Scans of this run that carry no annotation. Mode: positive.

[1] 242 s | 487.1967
strong (>30%): 325.1422
medium (5-30%): 177.0557 178.0601 245.0827 261.1158 271.0979 326.1458 484.2855 485.2652 485.3060

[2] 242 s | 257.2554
strong (>30%): 163.0760 212.2026 257.2581
medium (5-30%): 105.0334 164.0751 165.0988 212.1618 233.0748 239.1298 240.1269

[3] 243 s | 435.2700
strong (>30%): 435.2731
medium (5-30%): 123.0825 170.1516 179.0777 197.0091 211.1328 237.1025 261.1107 401.2164 433.2527

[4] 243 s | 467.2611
strong (>30%): 251.1265 309.1758 467.2627
medium (5-30%): 135.1138 160.9897 250.1523 261.1188 272.1335 388.2170 465.2564

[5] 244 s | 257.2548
strong (>30%): 257.2528
medium (5-30%): 129.0924 163.0672 179.1438 193.1575 195.1020 207.0479 212.2035 215.2032 221.1567

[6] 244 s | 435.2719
strong (>30%): 435.2708
medium (5-30%): 175.1003 209.0813 213.1125 220.1358 221.0812 227.1262 249.1434 279.0758 433.2471

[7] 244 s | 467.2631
strong (>30%): 467.2626
medium (5-30%): 133.0907 163.0748 177.1168 233.1161 251.0834 251.1218 303.1917 449.2491 465.2435

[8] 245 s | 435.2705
strong (>30%): 435.2725
medium (5-30%): 95.0864 194.1145 265.1129 311.1862 347.2587 433.2173 433.2511
weak (<5%): 183.0625 231.0998

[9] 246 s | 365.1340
strong (>30%): 363.2183 365.1316
medium (5-30%): 150.0651 151.0783 162.0715 179.1009 181.0812 216.1183 261.1552 322.1521

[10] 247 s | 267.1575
strong (>30%): 97.0941 99.0408 111.0400 137.1304 139.0743 139.1065 141.1295 205.0830 231.0716 262.1026

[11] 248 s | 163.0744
strong (>30%): 163.0730
medium (5-30%): 105.0353 137.0121
weak (<5%): 106.9237

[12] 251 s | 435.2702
strong (>30%): 435.2679
medium (5-30%): 177.0904 179.0718 209.0839 383.1323 403.1143 417.2597 418.2556 433.1871 433.2622

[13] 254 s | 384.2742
strong (>30%): 384.2731
medium (5-30%): 141.0873 189.1716 223.1833 224.1188 225.1171 233.1011 324.1955 367.1617 382.2696

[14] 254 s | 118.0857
strong (>30%): 118.0854
medium (5-30%): 95.0180

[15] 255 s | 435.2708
strong (>30%): 433.2516 435.2673
medium (5-30%): 141.0899 181.0508 208.0722 235.1286 252.0885 253.1024 417.2574 420.2796

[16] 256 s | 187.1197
strong (>30%): 187.1181
medium (5-30%): 127.0985 141.0932 163.1129 169.0900 181.1220

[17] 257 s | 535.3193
strong (>30%): 533.3090 535.3210
medium (5-30%): 151.0337 175.0753 184.1010 311.1282 375.1787 477.3015 533.2291 533.2739

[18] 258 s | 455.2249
strong (>30%): 239.1270 455.2315
medium (5-30%): 107.0517 207.1463 211.0919 240.1272 293.1654 453.2754
weak (<5%): 180.1499 280.1337

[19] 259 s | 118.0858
strong (>30%): 118.0849 118.1250

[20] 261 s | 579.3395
strong (>30%): 579.3361
medium (5-30%): 89.0620 163.1079 221.1462 249.1052 435.2373
weak (<5%): 168.1024 254.9633 545.3312 577.3436

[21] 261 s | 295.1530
strong (>30%): 293.1680 295.1522
medium (5-30%): 95.0864 99.0476 149.1311 159.9668 167.1093 205.0955 217.1593 252.9936

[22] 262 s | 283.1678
strong (>30%): 283.1638
medium (5-30%): 107.0468 109.0991 123.0392 147.0767 151.1088 181.1197 189.1291 243.2409 265.2171

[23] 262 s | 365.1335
strong (>30%): 365.1356
medium (5-30%): 95.0515 135.1176 167.0701 195.1229 219.1020 243.1073 272.1618 349.2025 363.2115

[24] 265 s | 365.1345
strong (>30%): 365.1309
medium (5-30%): 109.0296 161.0941 163.1431 168.0718 313.2236 329.2065 345.2584 363.1747 363.2049

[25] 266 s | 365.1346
strong (>30%): 365.1339
medium (5-30%): 100.0517 167.0703 285.1115 323.2300 349.2047 360.2497 363.1398 363.1740 363.2180

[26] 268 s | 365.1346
strong (>30%): 365.1342
medium (5-30%): 167.0684 168.0676 195.1330 273.1873 331.2176 347.1845 347.2239 347.2473 363.1856

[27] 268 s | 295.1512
strong (>30%): 295.1497
medium (5-30%): 144.1082 147.1099 184.1147 193.1174 195.1113 253.1084 275.1604 277.1801 293.1727

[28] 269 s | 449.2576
strong (>30%): 449.2616
medium (5-30%): 123.0418 162.0993 183.1111 211.1501 213.2250 249.1356 253.0986 431.2422 447.2895

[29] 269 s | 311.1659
strong (>30%): 83.0460 100.0203 203.0540 205.1592 248.1673 267.1843 277.1734 277.2110 291.1906 309.1357

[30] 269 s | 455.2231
strong (>30%): 455.2273
medium (5-30%): 140.0688 159.0838 209.1425 276.8435 293.1752 320.1709 423.2735 435.1796 439.2439

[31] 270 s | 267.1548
strong (>30%): 267.1530
medium (5-30%): 163.1480 167.1050 185.1212 189.1393 223.1698 225.1133 232.9451 249.1407 251.1897

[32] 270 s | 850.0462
strong (>30%): 808.0035 850.0567
medium (5-30%): 199.1495 227.9331 273.1465 409.9406 460.1635 564.0018 675.9750 808.9994

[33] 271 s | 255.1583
strong (>30%): 195.1377 237.2174 255.1615
medium (5-30%): 107.0825 109.1045 123.0836 151.1503 153.1240 167.9469 196.1396

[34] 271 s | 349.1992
strong (>30%): 349.1963
medium (5-30%): 125.0964 151.1070 185.0243 206.1177 257.1470 293.2108 312.2298 327.1562 347.1748

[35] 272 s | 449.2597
strong (>30%): 449.2610
medium (5-30%): 87.0486 111.0755 193.1241 239.1304 259.1504 260.1536 431.2454 433.2645 447.2842

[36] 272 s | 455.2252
strong (>30%): 455.2230
medium (5-30%): 164.1104 239.1021 375.2475 377.1531 399.2055 405.2120 413.2797 452.2992 453.2350

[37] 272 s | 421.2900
strong (>30%): 419.2607 421.2919
medium (5-30%): 143.1020 163.1049 203.0629 207.1366 209.1489 237.1662 281.2141 308.1789

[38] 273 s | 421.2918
strong (>30%): 421.2899
medium (5-30%): 116.0828 146.0771 158.0997 235.1614 241.1401 321.1333 403.2760 419.2281 419.2774

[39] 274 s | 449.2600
strong (>30%): 233.1196 261.0787 267.1575 447.2432 449.2570
medium (5-30%): 180.1200 275.1244 291.1757 351.2167 430.2405

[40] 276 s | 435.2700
strong (>30%): 435.2674
medium (5-30%): 194.9959 247.1693 293.1303 295.1973 302.1883 399.2475 433.1861 433.2191 433.2505

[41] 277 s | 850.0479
strong (>30%): 240.2354 365.2781 808.0032 850.0449
medium (5-30%): 131.0847 241.2331 262.2079 343.2963 366.2846 809.0034

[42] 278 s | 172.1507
strong (>30%): 114.0885 128.1055 172.1512
medium (5-30%): 129.0945 140.1064 153.0573 154.1136 156.1396 167.9476 169.1430

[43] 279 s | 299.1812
strong (>30%): 299.1802
medium (5-30%): 93.0715 130.0838 181.0842 182.1181 239.2340 257.2458 280.1599 297.2225 297.3235

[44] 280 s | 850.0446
strong (>30%): 807.9977 850.0439
medium (5-30%): 211.1341 245.9351 319.9308 339.9583 451.9606 584.0065 675.9671 808.9897

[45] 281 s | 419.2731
strong (>30%): 419.2734
medium (5-30%): 95.0891 127.0392 179.1103 227.1264 237.0140 252.1433 383.2512 417.2072 417.2615

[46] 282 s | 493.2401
strong (>30%): 493.2449
medium (5-30%): 119.0884 133.1039 189.0891 249.0940 263.0973 376.1822 419.2971 459.3258 491.2552

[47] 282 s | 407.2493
strong (>30%): 407.2530
medium (5-30%): 95.0828 105.0522 139.0502 162.0682 233.0826 263.0924 371.1032 405.2336 405.2603

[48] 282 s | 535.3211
strong (>30%): 251.1176 309.1740 533.3013 533.3258 535.3148
medium (5-30%): 104.1104 184.0722 283.1938 337.1167 518.3231

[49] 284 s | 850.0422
strong (>30%): 807.9971
medium (5-30%): 246.9135 255.1395 258.9616 339.9335 456.9556 502.9640 675.9926 808.9858 850.0535

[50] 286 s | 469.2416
strong (>30%): 469.2396
medium (5-30%): 254.1690 268.1306 327.1887 333.2047 345.2012 367.2256 434.2283 453.2357 467.2952

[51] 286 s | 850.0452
strong (>30%): 807.9714 809.0178 850.0393
medium (5-30%): 153.0877 175.0901 333.1768 404.2559 547.3471 655.9448 675.9676

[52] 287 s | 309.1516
strong (>30%): 309.1510
medium (5-30%): 137.0576 161.0585 162.0644 163.0715 185.0919 235.0779 236.0813 243.0928 249.1042

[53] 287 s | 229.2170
strong (>30%): 229.2205
medium (5-30%): 103.0751 173.0818 213.1094

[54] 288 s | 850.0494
strong (>30%): 807.9976 809.0329
medium (5-30%): 177.0523 261.0929 322.0959 369.2343 461.1284 543.9562 676.0095 809.9849

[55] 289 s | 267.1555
strong (>30%): 95.0831 123.0802 152.0637 203.0216 205.2043 209.1240 245.0449 248.1635 249.1369 251.1946

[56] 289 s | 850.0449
strong (>30%): 808.0047 850.0493
medium (5-30%): 173.0638 175.9914 275.0986 413.9406 420.2611 543.9630 675.9742 809.0173

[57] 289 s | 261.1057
strong (>30%): 101.0637 185.0611 208.0765 221.0853 222.1673 243.2395

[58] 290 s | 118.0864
strong (>30%): 118.0851
medium (5-30%): 118.0599 118.1109
weak (<5%): 118.1797 118.3726 118.4299

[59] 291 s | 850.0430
strong (>30%): 807.9826
medium (5-30%): 163.0734 215.1704 299.6721 656.0096 675.9557 693.9782 809.0074 809.1295 810.0353

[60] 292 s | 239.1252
strong (>30%): 111.1268 137.1235 163.0728 163.0865 168.1003

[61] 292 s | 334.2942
strong (>30%): 316.2814
medium (5-30%): 118.0825 121.1119 147.1180 268.2639 274.2036 280.2628 298.2589 313.2758 317.2964

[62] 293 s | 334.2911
strong (>30%): 334.2899
medium (5-30%): 119.0848 168.0707 223.0998 245.1819 298.2634 313.1411 316.2835 317.2066 317.2820

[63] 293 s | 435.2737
strong (>30%): 83.0483 86.0921 188.0683 243.1510 324.1524 433.2563 433.2914
medium (5-30%): 110.0761 180.0326 247.1504

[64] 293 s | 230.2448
strong (>30%): 230.2451
medium (5-30%): 95.0856 111.1063 122.1078 169.1217 193.1575 211.1644

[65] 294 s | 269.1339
strong (>30%): 85.1027 203.1683 229.2134 267.1539

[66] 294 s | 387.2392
strong (>30%): 113.0814 113.9619 123.0395 125.1109 167.0663 179.0849 193.1341 243.1109 267.1702 369.2856

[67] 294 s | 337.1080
strong (>30%): 296.1424 335.1727 335.2001 335.2376
medium (5-30%): 109.0568 167.1025 177.1181 204.1181 259.1795 319.1300

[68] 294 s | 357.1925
strong (>30%): 254.2403 357.1880
medium (5-30%): 254.2700 341.2246 355.2255 355.2781
weak (<5%): 165.0516 183.1731 256.0822 274.2137

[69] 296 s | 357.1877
strong (>30%): 254.2463 357.1890
medium (5-30%): 95.0849 159.0775 255.2515 255.2760 270.2535 341.2613 342.2226 342.2619

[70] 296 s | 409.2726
strong (>30%): 171.1410
medium (5-30%): 133.0884 172.1489
weak (<5%): 89.0553 111.0743 177.1168 281.1475 335.1487 357.2452 363.2165

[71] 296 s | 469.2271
strong (>30%): 171.1407
medium (5-30%): 200.2475 211.1771 255.0998 255.1455 295.1674 453.3245 454.3503 467.2382 467.2765

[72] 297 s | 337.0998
strong (>30%): 335.2172 335.2588
medium (5-30%): 238.1801 256.2659 267.1149 277.0881 293.1365 297.0710 313.1313 319.1877

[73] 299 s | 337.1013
strong (>30%): 125.0972 133.0824 149.0945 185.1102 209.1535 229.0823 297.1120 317.2065 319.2560 335.2136

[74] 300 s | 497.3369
strong (>30%): 171.1383
medium (5-30%): 172.1390 179.0775 360.1110 495.2928 497.3435
weak (<5%): 89.0578 107.0904 134.0884 219.1438

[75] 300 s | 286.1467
strong (>30%): 201.0547 286.1443
medium (5-30%): 97.0984 125.1333 147.0868 171.0506 183.1063 241.2331 244.1791 258.1634

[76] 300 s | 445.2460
strong (>30%): 319.1453 445.2460
medium (5-30%): 161.1000 188.0952 209.1237 226.1478 227.1302 257.1555 293.2149 421.1479

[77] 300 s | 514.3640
strong (>30%): 171.1373
medium (5-30%): 153.0928 167.1042 172.1517 211.1528 233.0756 341.1866 377.2255 497.3417 498.3415

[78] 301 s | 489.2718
strong (>30%): 489.2672
medium (5-30%): 431.2621
weak (<5%): 175.1513 229.1411 364.1617 432.2584 454.2898 487.2739 487.3009 487.3457

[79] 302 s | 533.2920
strong (>30%): 175.1044 193.1174 217.1972 230.2629 239.1845 276.1404 319.2258 475.2795 475.3155 530.2981

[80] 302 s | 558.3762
strong (>30%): 171.1365 171.1533 230.2547
medium (5-30%): 99.0495 139.0332 227.1778 239.2023 267.1779 293.1864 542.3484

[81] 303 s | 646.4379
strong (>30%): 171.1152 171.1438 227.1345 646.4469
medium (5-30%): 133.0898 172.1205 172.1469 215.1786 361.2431 629.3503

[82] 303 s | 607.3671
strong (>30%): 605.2901 607.3727
medium (5-30%): 151.0797 166.1209 171.0782 231.2019 257.1531 401.2281 604.4061 605.1843

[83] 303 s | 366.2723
strong (>30%): 110.0708 348.2528 366.2682
medium (5-30%): 157.0838 171.1315 172.0556 210.1129 231.0576 249.1075 278.0765

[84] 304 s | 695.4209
strong (>30%): 695.4142
medium (5-30%): 230.2444
weak (<5%): 181.0873 211.9359 334.1815 419.2564 492.2626 551.3016 678.3954 693.3375

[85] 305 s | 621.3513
strong (>30%): 393.9719 621.3434
medium (5-30%): 230.2501 287.9465 331.9553 351.9513 477.9835 540.0086 563.3381 619.3660

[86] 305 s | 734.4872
strong (>30%): 171.1351 734.4809
medium (5-30%): 157.9916 184.0756 191.1035 281.2173 423.2670 433.9457 731.3999 732.4399

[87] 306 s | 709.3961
strong (>30%): 709.3973
medium (5-30%): 175.0731 177.0563 275.1174 361.1480 363.1633 365.1399 395.1897 433.2560 707.4335

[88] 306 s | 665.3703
strong (>30%): 665.3649
medium (5-30%): 95.0881 133.0864 249.1503 251.1288 323.1493 551.3695 625.3593 648.2834 663.4146

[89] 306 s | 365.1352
strong (>30%): 365.1305
medium (5-30%): 111.0765 164.0762 167.0395 211.0910 212.1223 261.1154 270.1842 347.1903 363.2143

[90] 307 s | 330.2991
strong (>30%): 86.0581 91.0513 138.0618 149.0930 264.2673 292.2657 294.2793 295.2266 295.2810 312.2976

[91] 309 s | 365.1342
strong (>30%): 363.2134 365.1311
medium (5-30%): 113.0546 143.1051 154.0474 185.0490 247.2131 324.1453 337.0957 337.1729

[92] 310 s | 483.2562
strong (>30%): 483.2563
medium (5-30%): 125.0943 267.1277 277.1755 295.1874 303.1819 309.2202 445.2175 481.2365 481.2860

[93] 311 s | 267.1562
strong (>30%): 267.1549
medium (5-30%): 111.0812 134.0729 153.0933 181.0806 189.1609 209.1131 224.9683 225.0362 229.1590

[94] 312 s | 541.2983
strong (>30%): 541.2999
medium (5-30%): 227.1239 237.1492 288.1589 297.1714 342.9218 347.2358 393.2741 467.2194 538.3320

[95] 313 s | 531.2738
strong (>30%): 119.0849 531.2770
medium (5-30%): 118.0850 120.0903 133.0611 263.1277 307.1135 397.1977 415.2154 416.2143

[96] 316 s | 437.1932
strong (>30%): 93.0721 183.1757 416.2559 417.2648 435.2776 437.1991
medium (5-30%): 159.1076 261.1785 266.1908 277.1789

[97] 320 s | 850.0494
strong (>30%): 807.9979 850.0435
medium (5-30%): 245.9406 320.9252 431.9567 543.9707 563.9671 675.9922 809.0078
weak (<5%): 694.0020

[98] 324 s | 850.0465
strong (>30%): 808.0062 809.0081 850.0546
medium (5-30%): 293.1446 533.0004 535.0001 536.9794 563.9680 655.9778 675.9816

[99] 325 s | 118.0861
strong (>30%): 118.0872 118.1241
medium (5-30%): 118.0431

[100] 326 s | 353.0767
strong (>30%): 353.0771
medium (5-30%): 101.0650 109.1032 114.0930 117.0705 165.0949 209.1124 243.1713 316.1764 351.2003

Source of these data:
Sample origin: Homo sapiens
Mass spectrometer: maXis
Preparation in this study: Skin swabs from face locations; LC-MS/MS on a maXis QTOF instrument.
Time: end of washout, week 4
Treatment: no cleanser (washout, water only)
Material: facial skin swab
Study: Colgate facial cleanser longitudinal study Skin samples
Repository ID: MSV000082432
